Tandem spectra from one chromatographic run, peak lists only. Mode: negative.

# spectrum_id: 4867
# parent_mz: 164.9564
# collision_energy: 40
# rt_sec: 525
|m/z|abundance|
|-----|-----|
|68.996|0.06|
|72.009|0.21|
|78.959|0.42|
|88.040|0.05|
|89.043|0.06|
|92.051|0.06|
|93.035|0.07|
|96.961|0.21|
|96.970|1.00|
|118.992|0.06|
|120.045|0.10|
|121.029|0.21|
|121.049|0.05|
|136.053|0.07|
|136.932|0.52|
|138.929|0.11|
|147.044|0.47|
|148.048|0.10|

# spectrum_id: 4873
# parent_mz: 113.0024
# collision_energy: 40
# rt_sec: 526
|m/z|abundance|
|-----|-----|
|68.996|1.00|
|84.991|0.06|
|113.003|0.03|

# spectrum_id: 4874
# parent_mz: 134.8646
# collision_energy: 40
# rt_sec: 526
|m/z|abundance|
|-----|-----|
|65.998|0.01|
|68.996|0.01|
|80.965|0.04|
|92.026|0.02|
|92.051|0.32|
|105.961|0.01|
|107.037|0.03|
|108.046|0.01|
|132.868|0.24|
|134.865|1.00|

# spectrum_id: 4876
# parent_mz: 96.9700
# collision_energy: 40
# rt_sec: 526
|m/z|abundance|
|-----|-----|
|78.959|1.00|
|96.970|0.20|

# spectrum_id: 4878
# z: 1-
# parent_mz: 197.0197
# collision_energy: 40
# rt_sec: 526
|m/z|abundance|
|-----|-----|
|51.947|0.05|
|61.988|0.73|
|68.995|0.44|
|78.959|0.07|
|99.009|0.09|
|103.977|1.00|
|110.943|0.44|
|112.986|0.58|
|126.905|0.14|
|128.035|0.07|
|155.141|0.05|
|181.001|0.33|
|197.020|0.35|

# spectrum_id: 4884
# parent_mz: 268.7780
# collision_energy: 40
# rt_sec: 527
|m/z|abundance|
|-----|-----|
|126.905|1.00|
|268.778|0.21|

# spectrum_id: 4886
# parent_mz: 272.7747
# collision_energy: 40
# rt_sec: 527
|m/z|abundance|
|-----|-----|
|126.905|1.00|
|270.777|0.20|
|272.775|0.18|

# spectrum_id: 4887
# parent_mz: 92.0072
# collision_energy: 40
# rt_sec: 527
|m/z|abundance|
|-----|-----|
|68.489|0.89|
|74.155|0.90|
|81.396|1.00|

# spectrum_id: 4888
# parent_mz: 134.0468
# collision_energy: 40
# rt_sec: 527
|m/z|abundance|
|-----|-----|
|65.015|0.02|
|68.965|0.02|
|68.996|0.05|
|80.965|0.09|
|89.043|0.02|
|92.026|0.11|
|92.051|0.40|
|107.037|0.09|
|134.047|1.00|

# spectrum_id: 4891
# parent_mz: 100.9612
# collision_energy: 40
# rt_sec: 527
|m/z|abundance|
|-----|-----|
|61.988|0.12|
|62.074|0.02|
|71.014|0.04|
|98.907|0.03|
|98.972|0.05|
|100.961|1.00|

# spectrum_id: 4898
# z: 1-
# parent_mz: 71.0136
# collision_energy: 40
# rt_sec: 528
|m/z|abundance|
|-----|-----|
|53.003|0.03|
|54.006|0.01|
|68.995|0.02|
|68.999|0.01|
|71.014|1.00|

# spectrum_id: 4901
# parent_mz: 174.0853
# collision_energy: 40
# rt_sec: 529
|m/z|abundance|
|-----|-----|
|118.966|0.43|
|129.092|0.02|
|146.961|1.00|
|147.965|0.02|

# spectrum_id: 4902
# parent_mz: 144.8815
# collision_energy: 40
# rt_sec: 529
|m/z|abundance|
|-----|-----|
|61.988|0.23|
|83.050|0.28|
|85.930|0.06|
|87.009|0.32|
|87.926|0.85|
|98.071|1.00|
|98.973|0.24|
|99.055|0.30|
|101.061|0.23|
|101.952|0.08|
|102.949|0.47|
|103.921|0.10|
|115.921|0.24|
|118.966|0.87|
|119.914|0.06|
|142.882|0.08|
|143.063|0.07|
|144.881|0.42|

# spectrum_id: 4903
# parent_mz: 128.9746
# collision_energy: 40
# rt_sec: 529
|m/z|abundance|
|-----|-----|
|61.988|1.00|
|82.990|0.04|
|83.050|0.05|
|84.985|0.22|
|101.043|0.02|
|102.990|0.02|
|126.905|0.94|
|128.975|0.04|

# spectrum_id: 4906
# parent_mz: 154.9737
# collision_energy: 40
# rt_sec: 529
|m/z|abundance|
|-----|-----|
|57.975|0.06|
|66.994|0.24|
|85.005|0.02|
|89.025|0.14|
|108.989|0.02|
|110.984|1.00|
|153.075|0.05|
|154.974|0.05|

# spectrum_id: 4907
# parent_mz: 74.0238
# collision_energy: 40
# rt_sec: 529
|m/z|abundance|
|-----|-----|
|55.010|0.01|
|56.013|0.05|
|72.008|0.02|
|72.017|0.08|
|74.024|1.00|

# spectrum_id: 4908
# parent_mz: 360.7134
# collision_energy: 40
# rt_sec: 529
|m/z|abundance|
|-----|-----|
|61.988|0.03|
|97.025|0.02|
|111.984|0.02|
|112.986|0.02|
|116.929|0.02|
|126.905|1.00|
|360.714|0.16|

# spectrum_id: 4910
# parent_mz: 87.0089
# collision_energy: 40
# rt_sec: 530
|m/z|abundance|
|-----|-----|
|67.503|0.15|
|71.717|0.18|
|76.535|0.17|
|77.503|0.21|
|87.009|1.00|

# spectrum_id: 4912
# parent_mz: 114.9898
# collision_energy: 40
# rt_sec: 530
|m/z|abundance|
|-----|-----|
|68.996|1.00|
|69.999|0.03|
|72.045|0.02|
|84.991|0.07|
|98.025|0.03|
|102.989|0.02|
|112.986|0.07|
|113.003|0.04|

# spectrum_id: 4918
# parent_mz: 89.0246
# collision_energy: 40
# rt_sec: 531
|m/z|abundance|
|-----|-----|
|57.016|0.03|
|60.467|0.03|
|76.891|0.04|
|89.025|1.00|

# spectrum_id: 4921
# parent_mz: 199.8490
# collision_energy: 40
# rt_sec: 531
|m/z|abundance|
|-----|-----|
|57.975|1.00|
|59.014|0.18|
|59.971|0.02|
|61.988|0.10|
|68.995|0.05|
|103.977|0.08|
|110.943|0.07|
|112.940|0.03|
|112.986|0.02|
|139.113|0.04|
|199.849|0.02|

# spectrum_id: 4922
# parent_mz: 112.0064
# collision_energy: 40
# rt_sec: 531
|m/z|abundance|
|-----|-----|
|68.996|1.00|
|84.991|0.06|

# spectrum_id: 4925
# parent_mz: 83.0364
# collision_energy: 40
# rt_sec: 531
|m/z|abundance|
|-----|-----|
|57.029|0.89|
|83.036|1.00|

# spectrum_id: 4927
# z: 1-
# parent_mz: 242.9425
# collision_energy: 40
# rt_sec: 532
|m/z|abundance|
|-----|-----|
|118.966|0.05|
|146.961|1.00|
|147.964|0.02|
|174.956|0.21|
|189.008|0.03|

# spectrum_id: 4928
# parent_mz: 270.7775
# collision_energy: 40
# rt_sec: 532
|m/z|abundance|
|-----|-----|
|126.905|1.00|
|268.779|0.06|
|270.777|0.30|

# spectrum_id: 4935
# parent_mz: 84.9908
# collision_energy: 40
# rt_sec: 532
|m/z|abundance|
|-----|-----|
|53.712|0.63|
|61.717|0.60|
|70.193|0.78|
|82.954|1.00|

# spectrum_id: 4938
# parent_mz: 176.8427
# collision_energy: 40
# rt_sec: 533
|m/z|abundance|
|-----|-----|
|118.966|0.54|
|146.961|1.00|
|147.965|0.06|
|148.966|0.02|
|176.843|0.53|

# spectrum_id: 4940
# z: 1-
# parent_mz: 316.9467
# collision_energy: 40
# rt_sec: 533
|m/z|abundance|
|-----|-----|
|61.988|0.02|
|112.986|1.00|
|176.843|0.03|

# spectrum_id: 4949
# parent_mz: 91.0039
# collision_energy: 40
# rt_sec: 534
|m/z|abundance|
|-----|-----|
|50.829|0.11|
|70.618|0.16|
|74.569|0.13|
|76.326|0.15|
|82.372|0.13|
|89.025|1.00|

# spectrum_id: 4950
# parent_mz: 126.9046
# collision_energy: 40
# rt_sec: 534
|m/z|abundance|
|-----|-----|
|82.990|0.04|
|83.050|0.02|
|84.985|0.01|
|85.005|0.01|
|126.905|1.00|

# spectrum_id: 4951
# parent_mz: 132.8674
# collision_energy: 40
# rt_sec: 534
|m/z|abundance|
|-----|-----|
|59.014|0.01|
|68.996|0.02|
|87.045|0.01|
|102.047|0.01|
|102.989|0.02|
|107.036|0.04|
|112.986|0.01|
|131.071|0.02|
|132.868|1.00|

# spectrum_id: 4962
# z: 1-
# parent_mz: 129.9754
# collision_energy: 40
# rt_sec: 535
|m/z|abundance|
|-----|-----|
|61.988|1.00|
|84.985|0.16|
|85.030|0.02|
|85.066|0.02|
|87.045|0.08|
|102.047|0.05|
|102.989|0.08|
|128.035|0.03|

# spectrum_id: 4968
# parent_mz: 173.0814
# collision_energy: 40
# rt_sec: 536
|m/z|abundance|
|-----|-----|
|118.966|0.36|
|146.961|1.00|

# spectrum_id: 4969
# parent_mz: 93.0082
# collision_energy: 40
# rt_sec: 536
|m/z|abundance|
|-----|-----|
|65.015|0.64|
|66.010|1.00|
|72.029|0.62|
|82.978|0.76|
|93.010|0.95|

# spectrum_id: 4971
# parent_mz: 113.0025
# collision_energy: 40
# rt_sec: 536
|m/z|abundance|
|-----|-----|
|68.996|1.00|
|84.991|0.06|
|113.003|0.03|

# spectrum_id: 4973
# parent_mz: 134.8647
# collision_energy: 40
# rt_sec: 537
|m/z|abundance|
|-----|-----|
|65.014|0.01|
|80.965|0.06|
|92.026|0.02|
|92.051|0.38|
|105.960|0.01|
|107.037|0.03|
|108.046|0.01|
|132.868|0.26|
|134.865|1.00|

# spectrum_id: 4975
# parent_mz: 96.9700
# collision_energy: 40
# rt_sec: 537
|m/z|abundance|
|-----|-----|
|78.959|1.00|
|96.970|0.21|

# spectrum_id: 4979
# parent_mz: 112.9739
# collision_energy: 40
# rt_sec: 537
|m/z|abundance|
|-----|-----|
|68.996|1.00|
|84.991|0.06|

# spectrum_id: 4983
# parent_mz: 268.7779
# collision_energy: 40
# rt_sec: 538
|m/z|abundance|
|-----|-----|
|126.905|1.00|
|268.778|0.19|

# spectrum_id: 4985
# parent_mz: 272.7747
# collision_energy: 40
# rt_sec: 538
|m/z|abundance|
|-----|-----|
|126.905|1.00|
|270.777|0.19|
|272.775|0.18|

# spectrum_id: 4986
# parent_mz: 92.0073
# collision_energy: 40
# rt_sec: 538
|m/z|abundance|
|-----|-----|
|62.228|0.91|
|63.824|1.00|

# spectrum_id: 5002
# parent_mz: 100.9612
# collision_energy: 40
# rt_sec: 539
|m/z|abundance|
|-----|-----|
|61.988|0.17|
|71.014|0.05|
|78.966|0.07|
|98.907|0.03|
|98.973|0.12|
|99.009|0.04|
|100.961|1.00|

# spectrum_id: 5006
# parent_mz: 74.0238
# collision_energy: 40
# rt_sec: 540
|m/z|abundance|
|-----|-----|
|55.010|0.01|
|56.013|0.06|
|72.008|0.01|
|72.017|0.07|
|74.024|1.00|

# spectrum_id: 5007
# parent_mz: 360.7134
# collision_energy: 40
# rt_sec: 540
|m/z|abundance|
|-----|-----|
|61.988|0.02|
|68.996|0.02|
|93.953|0.02|
|99.926|0.03|
|126.905|1.00|
|201.042|0.02|
|209.897|0.02|
|301.022|0.03|
|330.031|0.03|
|360.715|0.22|

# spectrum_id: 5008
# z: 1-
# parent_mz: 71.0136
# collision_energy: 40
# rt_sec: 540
|m/z|abundance|
|-----|-----|
|53.003|0.03|
|54.006|0.01|
|68.995|0.03|
|68.998|0.01|
|71.014|1.00|

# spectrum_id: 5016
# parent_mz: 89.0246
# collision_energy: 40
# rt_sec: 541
|m/z|abundance|
|-----|-----|
|53.555|0.03|
|67.571|0.04|
|68.500|0.03|
|71.390|0.03|
|77.536|0.04|
|89.025|1.00|

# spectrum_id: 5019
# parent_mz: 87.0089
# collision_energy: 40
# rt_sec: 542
|m/z|abundance|
|-----|-----|
|51.116|0.15|
|54.491|0.11|
|55.320|0.13|
|55.807|0.14|
|87.009|1.00|

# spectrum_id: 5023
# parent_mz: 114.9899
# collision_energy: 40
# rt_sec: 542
|m/z|abundance|
|-----|-----|
|68.996|1.00|
|69.999|0.02|
|84.991|0.06|
|98.025|0.03|
|102.989|0.02|
|112.986|0.05|
|113.003|0.04|

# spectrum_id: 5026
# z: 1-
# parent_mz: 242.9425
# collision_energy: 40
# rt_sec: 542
|m/z|abundance|
|-----|-----|
|118.966|0.07|
|146.961|1.00|
|147.965|0.02|
|174.956|0.21|
|189.008|0.03|

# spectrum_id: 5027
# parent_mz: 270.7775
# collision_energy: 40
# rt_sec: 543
|m/z|abundance|
|-----|-----|
|126.905|1.00|
|268.779|0.06|
|270.777|0.29|

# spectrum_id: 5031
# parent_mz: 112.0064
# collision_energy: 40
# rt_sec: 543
|m/z|abundance|
|-----|-----|
|68.996|1.00|
|84.991|0.05|

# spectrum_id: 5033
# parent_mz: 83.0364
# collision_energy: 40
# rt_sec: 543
|m/z|abundance|
|-----|-----|
|63.052|0.55|
|83.037|1.00|

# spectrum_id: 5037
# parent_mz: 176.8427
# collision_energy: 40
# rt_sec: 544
|m/z|abundance|
|-----|-----|
|118.966|0.51|
|146.961|1.00|
|147.964|0.04|
|176.843|0.52|

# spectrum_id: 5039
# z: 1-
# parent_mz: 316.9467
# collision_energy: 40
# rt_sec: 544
|m/z|abundance|
|-----|-----|
|112.986|1.00|

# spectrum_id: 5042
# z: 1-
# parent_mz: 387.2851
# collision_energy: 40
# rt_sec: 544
|m/z|abundance|
|-----|-----|
|61.988|0.11|
|68.996|0.12|
|78.959|1.00|
|102.057|0.88|
|112.986|0.45|
|126.836|0.11|
|146.961|0.20|
|174.956|0.19|

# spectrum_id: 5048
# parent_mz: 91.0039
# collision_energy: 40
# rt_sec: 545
|m/z|abundance|
|-----|-----|
|62.296|0.11|
|62.961|0.11|
|83.479|0.10|
|89.025|1.00|

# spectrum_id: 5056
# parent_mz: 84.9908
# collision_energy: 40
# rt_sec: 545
|m/z|abundance|
|-----|-----|
|53.860|0.46|
|69.265|0.53|
|83.037|0.68|
|83.356|0.53|
|84.991|1.00|

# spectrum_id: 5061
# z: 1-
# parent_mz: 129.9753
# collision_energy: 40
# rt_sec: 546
|m/z|abundance|
|-----|-----|
|59.014|0.05|
|61.988|1.00|
|84.985|0.18|
|85.030|0.02|
|85.066|0.02|
|87.045|0.07|
|102.047|0.07|
|102.989|0.06|

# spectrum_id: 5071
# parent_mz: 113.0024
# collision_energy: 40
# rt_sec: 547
|m/z|abundance|
|-----|-----|
|68.996|1.00|
|84.991|0.05|
|113.003|0.03|

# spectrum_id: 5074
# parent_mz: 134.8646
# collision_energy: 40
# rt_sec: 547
|m/z|abundance|
|-----|-----|
|65.014|0.01|
|68.996|0.01|
|80.965|0.08|
|92.026|0.05|
|92.051|0.29|
|105.961|0.01|
|107.037|0.04|
|132.867|0.27|
|134.865|1.00|

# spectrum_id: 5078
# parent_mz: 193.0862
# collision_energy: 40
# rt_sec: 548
|m/z|abundance|
|-----|-----|
|53.964|0.01|
|57.973|0.01|
|57.976|0.01|
|61.951|0.01|
|61.988|0.04|
|88.040|0.01|
|90.934|0.04|
|92.929|0.01|
|102.950|0.03|
|126.905|0.09|
|130.992|0.01|
|143.189|0.01|
|177.054|0.01|
|191.108|0.02|
|193.086|1.00|

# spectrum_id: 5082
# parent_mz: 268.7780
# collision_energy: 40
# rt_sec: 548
|m/z|abundance|
|-----|-----|
|126.905|1.00|
|268.778|0.22|

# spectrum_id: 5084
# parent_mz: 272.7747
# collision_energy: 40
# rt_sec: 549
|m/z|abundance|
|-----|-----|
|126.905|1.00|
|270.777|0.24|
|272.775|0.18|

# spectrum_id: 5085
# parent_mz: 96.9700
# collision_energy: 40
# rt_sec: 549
|m/z|abundance|
|-----|-----|
|78.959|1.00|
|96.970|0.21|

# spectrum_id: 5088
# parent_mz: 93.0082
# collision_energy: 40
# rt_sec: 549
|m/z|abundance|
|-----|-----|
|66.010|1.00|
|93.010|0.83|

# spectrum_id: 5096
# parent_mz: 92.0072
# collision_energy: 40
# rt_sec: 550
|m/z|abundance|
|-----|-----|
|68.345|1.00|
|89.362|0.91|

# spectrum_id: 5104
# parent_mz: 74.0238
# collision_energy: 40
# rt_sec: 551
|m/z|abundance|
|-----|-----|
|55.010|0.01|
|56.013|0.06|
|72.008|0.02|
|72.017|0.07|
|74.024|1.00|

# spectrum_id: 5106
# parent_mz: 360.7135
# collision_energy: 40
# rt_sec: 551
|m/z|abundance|
|-----|-----|
|126.905|1.00|
|360.712|0.17|

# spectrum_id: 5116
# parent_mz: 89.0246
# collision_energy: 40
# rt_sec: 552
|m/z|abundance|
|-----|-----|
|51.882|0.02|
|82.490|0.03|
|89.025|1.00|

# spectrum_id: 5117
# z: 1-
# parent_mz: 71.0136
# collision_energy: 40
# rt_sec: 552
|m/z|abundance|
|-----|-----|
|53.003|0.03|
|54.006|0.01|
|68.995|0.02|
|68.998|0.01|
|71.014|1.00|

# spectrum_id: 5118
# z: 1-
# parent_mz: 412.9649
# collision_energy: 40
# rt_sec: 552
|m/z|abundance|
|-----|-----|
|61.988|0.05|
|66.984|0.04|
|83.967|0.05|
|96.970|0.04|
|112.986|0.09|
|118.992|0.56|
|126.905|0.06|
|148.956|0.09|
|168.989|1.00|
|174.955|0.06|
|178.842|0.28|
|250.919|0.07|
|270.780|0.06|
|377.901|0.04|

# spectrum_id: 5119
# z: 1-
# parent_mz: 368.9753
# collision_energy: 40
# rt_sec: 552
|m/z|abundance|
|-----|-----|
|50.963|0.05|
|61.988|0.12|
|112.986|0.13|
|118.992|0.53|
|120.939|0.08|
|168.989|1.00|
|202.253|0.07|
|216.012|0.07|
|286.120|0.07|
|300.258|0.09|

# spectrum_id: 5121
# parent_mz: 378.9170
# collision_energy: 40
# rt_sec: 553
|m/z|abundance|
|-----|-----|
|78.959|0.31|
|96.961|0.04|
|96.970|0.02|
|112.986|0.04|
|146.961|0.55|
|174.956|1.00|
|183.117|0.02|

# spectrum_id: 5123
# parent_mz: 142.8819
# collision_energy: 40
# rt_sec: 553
|m/z|abundance|
|-----|-----|
|69.034|0.03|
|71.014|0.04|
|75.009|0.05|
|78.959|0.03|
|79.958|0.03|
|82.020|0.03|
|87.009|0.04|
|97.029|0.03|
|97.068|0.26|
|98.071|1.00|
|98.907|0.05|
|99.046|0.04|
|99.055|0.26|
|100.077|0.03|
|115.921|0.13|
|125.060|0.03|
|133.174|0.02|
|142.882|0.24|

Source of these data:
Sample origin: Caenorhabditis elegans
Treatment: heat shock
Fraction: 4.5-5 min
Method: negative mode
Sample: fractionation: fraction 4.5-5 min
Dataset: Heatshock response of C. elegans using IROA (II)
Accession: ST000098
